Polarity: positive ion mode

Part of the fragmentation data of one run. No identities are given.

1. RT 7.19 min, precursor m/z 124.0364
strong (>30%): 124.035 124.087
medium (5-30%): 123.084

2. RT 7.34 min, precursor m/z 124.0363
strong (>30%): 124.036
medium (5-30%): 83.061

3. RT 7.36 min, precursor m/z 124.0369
strong (>30%): 124.085
medium (5-30%): 123.083 124.038

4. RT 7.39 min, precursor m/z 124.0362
strong (>30%): 83.056 84.045 106.011 114.980 124.037
medium (5-30%): 119.958

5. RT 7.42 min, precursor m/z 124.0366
strong (>30%): 98.008 102.946 124.035

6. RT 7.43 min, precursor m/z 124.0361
strong (>30%): 79.000 124.039
medium (5-30%): 112.038

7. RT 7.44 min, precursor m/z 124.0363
strong (>30%): 124.039
medium (5-30%): 85.033

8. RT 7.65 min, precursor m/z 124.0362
strong (>30%): 124.038
medium (5-30%): 87.003

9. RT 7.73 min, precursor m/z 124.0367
strong (>30%): 124.038
medium (5-30%): 80.034

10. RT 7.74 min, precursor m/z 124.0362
strong (>30%): 84.048

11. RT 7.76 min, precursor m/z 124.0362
strong (>30%): 124.037 124.085
medium (5-30%): 123.082 123.958 124.057

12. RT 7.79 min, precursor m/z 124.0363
strong (>30%): 90.001 124.035

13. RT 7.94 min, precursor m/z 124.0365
strong (>30%): 78.999 124.036

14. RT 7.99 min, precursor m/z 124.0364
strong (>30%): 124.035 124.087
medium (5-30%): 122.961 123.080

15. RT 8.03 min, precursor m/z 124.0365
strong (>30%): 124.038
medium (5-30%): 83.059

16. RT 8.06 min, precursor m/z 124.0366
strong (>30%): 124.036
medium (5-30%): 83.061 99.014

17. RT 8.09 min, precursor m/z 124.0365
strong (>30%): 83.062 124.035

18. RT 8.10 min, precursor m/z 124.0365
strong (>30%): 124.087
medium (5-30%): 123.086 124.035
weak (<5%): 123.067 123.956 124.115

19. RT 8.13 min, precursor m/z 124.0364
strong (>30%): 122.029 124.037
medium (5-30%): 111.015 115.961

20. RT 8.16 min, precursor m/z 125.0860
strong (>30%): 84.056 107.011 107.061

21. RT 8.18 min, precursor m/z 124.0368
strong (>30%): 107.067 118.038 124.039

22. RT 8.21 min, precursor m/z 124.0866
strong (>30%): 124.086
weak (<5%): 107.012

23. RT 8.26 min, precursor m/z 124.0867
strong (>30%): 124.087
weak (<5%): 83.060

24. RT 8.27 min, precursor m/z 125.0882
strong (>30%): 83.062

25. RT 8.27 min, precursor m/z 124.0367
strong (>30%): 124.037
medium (5-30%): 97.025 122.033

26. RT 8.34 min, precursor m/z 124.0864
strong (>30%): 124.087
weak (<5%): 83.056

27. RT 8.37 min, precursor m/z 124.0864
strong (>30%): 124.086
weak (<5%): 83.056

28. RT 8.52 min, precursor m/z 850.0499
strong (>30%): 245.936 807.998 809.012
medium (5-30%): 170.994 181.084 193.010 212.915 227.924 227.946 238.090 246.880 246.919 247.160 265.125 265.990 275.988 299.929 349.987 359.952 377.266 485.242 561.961 602.892 665.335 675.982 807.904 808.179 808.921

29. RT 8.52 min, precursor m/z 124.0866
strong (>30%): 124.088
weak (<5%): 83.060

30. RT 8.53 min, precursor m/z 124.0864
strong (>30%): 124.086
medium (5-30%): 123.089 124.039
weak (<5%): 123.838

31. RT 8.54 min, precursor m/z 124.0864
strong (>30%): 124.086
weak (<5%): 83.060

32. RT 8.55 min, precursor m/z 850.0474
strong (>30%): 808.004
medium (5-30%): 212.919 245.936 246.918 248.917 249.923 288.001 299.925 431.940 543.977 563.989 675.966 809.001 818.136 850.057
weak (<5%): 94.073 98.072 154.989 203.106 221.084 225.929 227.917 344.928 355.301 693.976 695.976 809.112 817.963

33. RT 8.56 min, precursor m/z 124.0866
strong (>30%): 124.087
weak (<5%): 83.059

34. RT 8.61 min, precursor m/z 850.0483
strong (>30%): 808.000
medium (5-30%): 243.940 245.935 246.917 299.929 635.963 675.978 808.988 809.988 850.039
weak (<5%): 130.095 226.988 227.930 236.958 241.945 242.879 247.917 248.914 256.960 315.962 403.328 543.963 563.979 583.959 649.487 656.983 676.992 810.874

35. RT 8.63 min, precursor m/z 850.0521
strong (>30%): 808.002
medium (5-30%): 227.924 232.142 245.936 246.907 247.934 359.947 451.958 563.967 582.811 675.991 809.004
weak (<5%): 97.061 108.075 115.074 123.114 210.020 213.087 231.913 257.935 269.161 274.977 295.944 317.938 379.146 695.981 806.703 811.983

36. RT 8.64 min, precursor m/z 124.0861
strong (>30%): 124.088
medium (5-30%): 124.038
weak (<5%): 123.060 123.077

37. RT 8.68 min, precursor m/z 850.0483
strong (>30%): 808.000
medium (5-30%): 226.909 228.907 245.941 563.968 809.000 850.058
weak (<5%): 154.998 169.033 175.154 175.988 199.978 224.879 233.977 246.924 247.943 265.939 317.938 461.388 499.269 543.958 548.238 587.375 655.910 675.971 678.962 801.701 810.004

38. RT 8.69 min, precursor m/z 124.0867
strong (>30%): 124.087
medium (5-30%): 123.080 124.036
weak (<5%): 124.061

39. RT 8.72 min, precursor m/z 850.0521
strong (>30%): 807.998
medium (5-30%): 246.921 431.942 451.949 675.979 809.002 810.000 850.049
weak (<5%): 123.039 155.980 164.955 167.926 233.969 243.946 245.930 264.941 266.930 271.973 299.922 322.135 385.175 461.243 543.953 548.347 565.948 676.989 696.029 847.607

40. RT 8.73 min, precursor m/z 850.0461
strong (>30%): 808.004
medium (5-30%): 246.919 319.933 337.097 543.971 563.967 655.973 695.987 808.073 809.006 850.050
weak (<5%): 95.085 175.992 185.956 200.981 203.109 212.923 223.100 227.925 232.912 243.940 245.940 300.941 337.953 338.154 399.276 455.179 675.990

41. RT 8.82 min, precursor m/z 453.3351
strong (>30%): 187.038 453.338
medium (5-30%): 79.053 84.081 136.080 137.998 187.011 188.041 207.122 237.008 261.168 267.121 315.150 401.351 437.028 451.206
weak (<5%): 165.069 171.062

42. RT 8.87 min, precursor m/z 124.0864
strong (>30%): 124.086
medium (5-30%): 123.094 124.037

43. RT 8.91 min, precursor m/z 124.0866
strong (>30%): 124.087
medium (5-30%): 123.078 123.094 124.034

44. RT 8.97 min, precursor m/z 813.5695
strong (>30%): 535.269 813.568
medium (5-30%): 235.120 387.171 403.197 405.208 419.177 419.222 433.204 433.241 434.246 435.249 447.215 461.234 462.238 507.270 533.246 534.259 536.272 537.273
weak (<5%): 390.171 404.201 422.242 446.207 463.252 506.215 508.278 534.346

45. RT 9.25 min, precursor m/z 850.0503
strong (>30%): 808.001
medium (5-30%): 243.938 245.940 246.917 299.926 319.931 583.974 675.981 808.082 809.003 810.013
weak (<5%): 122.080 162.958 169.195 225.112 237.941 248.911 250.900 266.931 282.995 311.911 338.172 348.985 416.194 455.243 460.972 552.014 808.775

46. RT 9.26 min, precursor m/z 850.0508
strong (>30%): 808.006
medium (5-30%): 136.037 227.925 228.904 243.951 245.935 246.940 299.062 319.935 447.335 675.984 808.898 809.002
weak (<5%): 109.063 149.104 152.079 217.126 225.911 230.937 248.910 256.977 271.959 328.975 453.915 563.965 655.984 705.871 746.718

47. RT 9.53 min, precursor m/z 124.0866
strong (>30%): 124.085
weak (<5%): 96.053

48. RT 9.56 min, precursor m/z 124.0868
strong (>30%): 124.088
medium (5-30%): 84.059

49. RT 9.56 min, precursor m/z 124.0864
strong (>30%): 124.087
medium (5-30%): 123.081 123.095
weak (<5%): 124.032

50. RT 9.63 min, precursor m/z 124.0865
strong (>30%): 124.087
medium (5-30%): 83.058

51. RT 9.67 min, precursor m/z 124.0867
strong (>30%): 124.087
weak (<5%): 83.060
